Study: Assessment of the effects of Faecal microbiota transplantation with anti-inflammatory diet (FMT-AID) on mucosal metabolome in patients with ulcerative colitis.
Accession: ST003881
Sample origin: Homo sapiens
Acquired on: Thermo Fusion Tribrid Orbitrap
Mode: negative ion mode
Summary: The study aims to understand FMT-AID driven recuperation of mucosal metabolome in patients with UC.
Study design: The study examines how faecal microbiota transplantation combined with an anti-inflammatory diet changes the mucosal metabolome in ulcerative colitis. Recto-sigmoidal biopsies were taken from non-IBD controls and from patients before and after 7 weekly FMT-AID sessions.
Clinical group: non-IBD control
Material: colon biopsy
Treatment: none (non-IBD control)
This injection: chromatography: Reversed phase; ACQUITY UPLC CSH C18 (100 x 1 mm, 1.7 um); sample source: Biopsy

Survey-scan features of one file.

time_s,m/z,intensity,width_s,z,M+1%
601,265.1810,2.0e4,21,-,-
601,128.9595,1.9e4,47,-,-
603,324.2007,2.8e5,5,1,21
603,275.1656,1.8e5,5,-,-
603,583.4745,1.3e5,9,1,35
603,453.3338,1.2e5,5,-,-
603,209.0949,1.2e5,32,-,-
603,507.1963,7.5e4,11,-,-
603,314.2422,6.9e4,14,-,-
603,341.1797,6.8e4,49,-,-
603,279.2410,5.8e4,9,-,-
603,315.2103,4.9e4,7,-,-
603,299.0140,4.4e4,62,-,-
603,130.9291,4.2e4,21,-,-
603,383.1766,3.9e4,7,-,-
603,194.0459,3.8e4,20,-,-
603,178.0146,3.8e4,120,-,-
603,210.0409,3.4e4,21,-,-
603,685.3994,3.2e4,7,-,-
603,511.2572,3.2e4,51,-,-
603,283.1379,3.2e4,46,-,-
603,447.1463,3.0e4,9,-,-
603,299.0536,2.9e4,21,-,-
603,199.0976,2.8e4,16,-,-
603,499.3115,2.7e4,42,-,-
603,243.0336,2.6e4,23,-,-
603,345.0193,2.5e4,47,-,-
603,285.1262,2.4e4,23,-,-
603,339.1736,2.3e4,16,-,-
603,209.0668,2.3e4,78,-,-
603,285.2442,2.2e4,12,-,-
603,353.2014,1.9e4,76,-,-
605,325.2387,2.9e5,12,1,20
605,239.1654,2.7e5,7,-,-
605,642.3970,2.1e5,11,1,49
605,343.0730,1.8e5,44,1,20
605,491.2772,1.7e5,5,-,-
605,485.0696,1.6e5,5,-,-
605,254.6232,1.4e5,40,2,37
605,129.9758,1.4e5,35,-,-
605,264.0880,1.3e5,7,-,-
605,424.1567,1.3e5,11,1,42
605,265.1577,1.2e5,47,-,-
605,559.4741,1.1e5,9,1,38
605,102.9568,1.1e5,40,-,-
605,255.1969,1.0e5,12,-,-
605,466.1672,8.4e4,12,-,-
605,377.1645,8.2e4,11,-,-
605,658.3919,8.0e4,9,1,56
605,229.1811,7.1e4,11,-,-
605,140.9860,5.8e4,44,-,-
605,409.1918,5.5e4,11,-,-
605,208.9215,4.7e4,16,-,-
605,394.1823,4.6e4,12,-,-
605,393.2139,4.4e4,11,-,-
605,885.5524,4.4e4,14,-,-
605,483.2434,4.3e4,56,-,-
605,145.9235,3.5e4,47,-,-
605,392.2087,3.3e4,47,-,-
605,467.2482,2.6e4,46,-,-
605,193.8574,2.6e4,9,-,-
605,297.2076,2.4e4,35,-,-
605,381.2264,2.3e4,16,-,-
605,309.1751,2.3e4,37,-,-
605,355.1957,2.0e4,64,-,-
607,248.9608,2.2e5,37,-,-
607,415.2085,2.1e5,11,1,22
607,146.9658,2.1e5,39,-,-
607,271.1919,2.0e5,9,-,-
607,335.2233,1.7e5,28,1,21
607,283.1918,1.6e5,9,-,-
607,180.9730,1.2e5,37,-,-
607,337.2390,1.1e5,9,-,-
607,365.2703,1.1e5,7,-,-
607,268.1709,1.0e5,7,-,-
607,316.9483,9.5e4,39,-,-
607,307.1918,7.7e4,11,-,-
607,402.3596,7.4e4,7,-,-
607,279.2241,6.4e4,9,-,-
607,96.9696,6.4e4,47,-,-
607,483.1960,6.2e4,9,-,-
607,584.5274,5.8e4,23,1,35
607,341.2337,5.4e4,16,-,-
607,661.3997,5.2e4,11,-,-
607,115.9180,5.1e4,19,-,-
607,322.1666,5.1e4,7,-,-
607,347.2002,5.0e4,14,-,-
607,544.3781,4.9e4,19,-,-
607,395.1539,4.5e4,9,-,-
607,578.3841,4.2e4,11,-,-
607,520.3034,3.9e4,9,-,-
607,364.2113,3.7e4,11,-,-
607,512.2698,3.5e4,46,-,-
607,104.9538,3.4e4,42,-,-
607,295.1918,3.4e4,12,-,-
607,423.1857,2.9e4,76,-,-
607,365.1411,2.9e4,39,-,-
607,100.9260,2.7e4,19,-,-
607,253.1811,2.7e4,14,-,-
607,456.2520,2.6e4,37,-,-
607,581.5279,2.6e4,47,-,-
607,119.9469,2.5e4,35,-,-
607,421.2275,2.3e4,47,-,-
607,130.9411,2.3e4,18,-,-
607,289.1485,2.2e4,49,-,-
607,327.0159,1.7e4,25,-,-
608,267.1970,1.4e5,9,-,-
608,441.2503,1.3e5,14,1,25
608,257.2125,1.2e5,9,-,-
608,427.1645,1.1e5,14,1,25
608,247.1706,8.3e4,9,-,-
608,389.2376,7.2e4,12,-,-
608,591.3700,7.0e4,9,-,-
608,265.0833,6.0e4,7,-,-
608,506.3619,5.6e4,19,-,-
608,431.2215,2.9e4,12,-,-
608,184.9159,2.9e4,37,-,-
608,162.0196,2.3e4,103,-,-
608,495.1520,2.1e4,12,-,-
608,385.6657,1.9e4,19,-,-
610,475.2688,2.7e5,7,-,-
610,345.1326,5.3e4,7,-,-
610,388.1563,4.8e4,7,-,-
610,470.3495,4.8e4,12,-,-
610,677.3160,4.7e4,9,-,-
610,490.3314,4.2e4,9,-,-
610,581.3412,3.8e4,7,-,-
610,347.2082,3.3e4,21,-,-
610,291.2335,3.0e4,7,-,-
610,608.3594,2.9e4,7,-,-
610,238.9319,2.3e4,32,-,-
610,556.3036,2.2e4,25,-,-
612,221.1549,2.7e5,7,-,-
612,516.2952,1.7e5,12,1,28
612,315.1970,1.5e5,7,-,-
612,662.3666,1.2e5,11,1,34
612,584.3502,8.2e4,9,-,-
612,66.0421,7.1e4,9,-,-
612,66.0426,3.2e4,9,-,-
612,239.0676,3.2e4,12,-,-
612,548.2332,3.0e4,11,-,-
612,511.3041,2.6e4,24,-,-
612,680.3253,2.3e4,9,-,-
614,476.3156,2.6e5,11,1,24
614,283.2645,8.3e4,9,-,-
614,472.3655,7.5e4,7,-,-
614,417.2292,3.0e4,14,-,-
614,584.2830,2.1e4,9,-,-
614,157.0118,2.0e4,26,-,-
615,406.2356,1.0e5,7,-,-
615,408.1617,7.7e4,21,-,-
615,380.2215,6.5e4,7,-,-
615,357.2806,3.8e4,19,-,-
615,155.0017,2.5e4,33,-,-
617,317.2127,2.6e5,9,1,18
617,165.0408,2.2e5,7,-,-
617,309.2076,1.8e5,10,1,14
617,276.1973,1.1e5,7,-,-
617,606.2519,7.8e4,10,1,42
617,644.3946,7.2e4,9,1,40
617,305.2127,6.4e4,9,-,-
617,642.3016,4.2e4,9,-,-
617,497.3496,3.4e4,10,-,-
617,564.2850,3.3e4,10,-,-
617,211.1704,2.1e4,10,-,-
617,101.9413,1.8e4,28,-,-
619,241.1812,2.3e5,7,1,14
619,367.1590,8.0e4,12,-,-
619,802.5625,7.2e4,35,1,47
619,158.9785,6.9e4,37,-,-
619,337.2003,5.4e4,9,-,-
619,506.3482,3.0e4,12,-,-
619,253.0833,2.6e4,23,-,-
619,535.3118,2.2e4,58,-,-
619,329.2697,2.2e4,21,-,-
619,148.9187,1.9e4,24,-,-
621,192.9289,9.3e4,31,-,-
621,267.2333,8.8e4,10,-,-
621,112.0517,4.1e4,74,-,-
621,100.9350,4.1e4,38,-,-
621,384.9362,3.7e4,32,-,-
621,425.3645,3.4e4,17,-,-
621,328.9044,2.9e4,30,-,-
621,604.3609,2.5e4,16,-,-
621,235.1706,2.2e4,10,-,-
621,369.2290,2.0e4,12,-,-
621,472.2469,1.8e4,39,-,-
621,452.9235,1.8e4,21,-,-
621,758.5443,1.7e4,12,-,-
622,174.9561,2.0e5,39,-,-
622,339.2156,1.2e5,7,-,-
622,510.2540,1.1e5,72,-,-
622,556.3419,6.5e4,9,-,-
622,305.1893,4.4e4,12,-,-
622,509.2891,4.1e4,47,-,-
622,571.2903,3.6e4,42,-,-
622,528.2647,3.1e4,47,-,-
622,194.9243,3.0e4,30,-,-
622,532.3420,2.9e4,7,-,-
622,260.9166,2.9e4,28,-,-
